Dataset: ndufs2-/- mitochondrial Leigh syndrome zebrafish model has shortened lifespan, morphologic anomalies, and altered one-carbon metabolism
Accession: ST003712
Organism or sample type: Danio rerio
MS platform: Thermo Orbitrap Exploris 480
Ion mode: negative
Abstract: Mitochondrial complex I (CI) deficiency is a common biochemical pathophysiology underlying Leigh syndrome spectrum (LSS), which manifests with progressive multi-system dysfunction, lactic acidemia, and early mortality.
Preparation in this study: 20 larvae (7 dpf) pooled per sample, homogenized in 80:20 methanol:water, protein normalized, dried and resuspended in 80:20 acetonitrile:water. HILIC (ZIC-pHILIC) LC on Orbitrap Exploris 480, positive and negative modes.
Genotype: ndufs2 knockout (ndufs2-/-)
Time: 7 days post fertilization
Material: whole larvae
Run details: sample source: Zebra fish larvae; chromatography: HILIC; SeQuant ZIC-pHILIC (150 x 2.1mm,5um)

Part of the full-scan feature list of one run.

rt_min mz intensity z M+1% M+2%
0.89 868.565 2.5e5 - - -
0.92 794.549 2.2e6 1 53 36
0.92 720.499 2.0e6 1 54 -
0.92 736.495 2.0e6 1 66 -
0.92 412.254 1.9e6 1 26 -
0.92 761.536 1.9e6 - - -
0.92 738.510 1.7e6 - - -
0.92 834.510 1.7e6 1 38 -
0.92 716.526 1.6e6 1 41 -
0.92 864.579 1.6e6 1 61 -
0.92 613.543 1.4e6 1 50 -
0.92 641.574 1.4e6 1 51 -
0.92 655.553 1.4e6 1 47 -
0.92 326.271 9.6e5 - - -
0.92 84.724 8.2e5 - - -
0.92 87.838 8.2e5 - - -
0.92 750.546 7.9e5 - - -
0.92 83.170 6.4e5 - - -
0.92 823.563 6.4e5 - - -
0.92 423.128 6.2e5 - - -
0.92 337.206 6.1e5 - - -
0.92 714.510 6.0e5 - - -
0.92 700.530 5.9e5 - - -
0.92 337.185 5.8e5 - - -
0.92 346.206 5.3e5 - - -
0.92 733.504 5.0e5 - - -
0.92 349.275 5.0e5 - - -
0.92 786.510 4.9e5 - - -
0.92 408.222 4.7e5 - - -
0.92 326.185 4.0e5 - - -
0.92 892.609 3.7e5 - - -
0.92 797.536 3.6e5 - - -
0.92 307.196 3.5e5 - - -
0.92 85.949 3.4e5 - - -
0.92 401.305 3.3e5 - - -
0.92 171.030 3.0e5 - - -
0.94 329.250 2.1e6 1 24 -
0.94 309.175 1.7e6 1 27 30
0.94 309.154 1.5e6 - - -
0.94 788.526 1.2e6 1 47 -
0.94 362.238 1.1e6 - - -
0.94 434.296 1.1e6 - - -
0.94 725.998 1.1e6 2 60 -
0.94 269.249 1.1e6 - - -
0.94 434.238 9.1e5 - - -
0.94 295.138 8.3e5 - - -
0.94 428.248 8.2e5 - - -
0.94 279.128 7.9e5 - - -
0.94 792.558 7.1e5 - - -
0.94 307.156 7.0e5 - - -
0.94 299.260 6.6e5 - - -
0.94 748.990 6.4e5 2 93 -
0.94 257.240 6.2e5 - - -
0.94 452.249 6.1e5 - - -
0.94 312.169 5.8e5 - - -
0.94 779.520 5.6e5 - - -
0.94 390.233 5.4e5 - - -
0.94 462.327 5.3e5 - - -
0.94 419.304 3.9e5 - - -
0.94 331.265 3.8e5 - - -
0.94 267.234 3.1e5 - - -
0.94 116.026 2.9e5 - - -
0.94 143.072 2.5e5 - - -
0.97 332.191 2.0e6 - - -
0.97 98.171 1.5e6 - - -
0.97 92.838 1.3e6 - - -
0.97 98.507 1.2e6 - - -
0.97 323.170 1.0e6 - - -
0.97 358.206 8.5e5 - - -
0.97 325.167 7.5e5 - - -
0.97 723.982 7.2e5 - - -
0.97 307.159 7.1e5 - - -
0.97 360.222 6.1e5 - - -
0.97 348.222 5.7e5 - - -
0.97 367.254 5.1e5 - - -
0.97 723.481 4.8e5 - - -
0.97 421.273 4.6e5 - - -
0.97 606.411 4.5e5 - - -
0.97 804.578 4.3e5 - - -
0.97 353.343 3.4e5 - - -
0.97 388.254 3.2e5 - - -
0.99 737.998 7.2e5 - - -
0.99 101.062 6.9e5 - - -
0.99 98.283 6.4e5 - - -
0.99 585.511 5.0e5 - - -
0.99 283.138 4.3e5 - - -
0.99 896.576 4.2e5 - - -
0.99 426.233 3.7e5 - - -
1.01 393.242 5.5e5 - - -
1.01 736.990 5.0e5 - - -
1.01 356.191 4.9e5 - - -
1.01 749.998 4.1e5 - - -
1.01 454.228 2.5e5 - - -
1.04 895.536 2.2e6 1 55 -
1.04 869.520 2.1e6 1 51 -
1.04 318.175 2.0e6 - - -
1.04 912.572 1.8e6 1 79 -
1.04 839.566 1.8e6 - - -
1.04 279.234 1.7e6 - - -
1.04 782.499 1.7e6 1 42 -
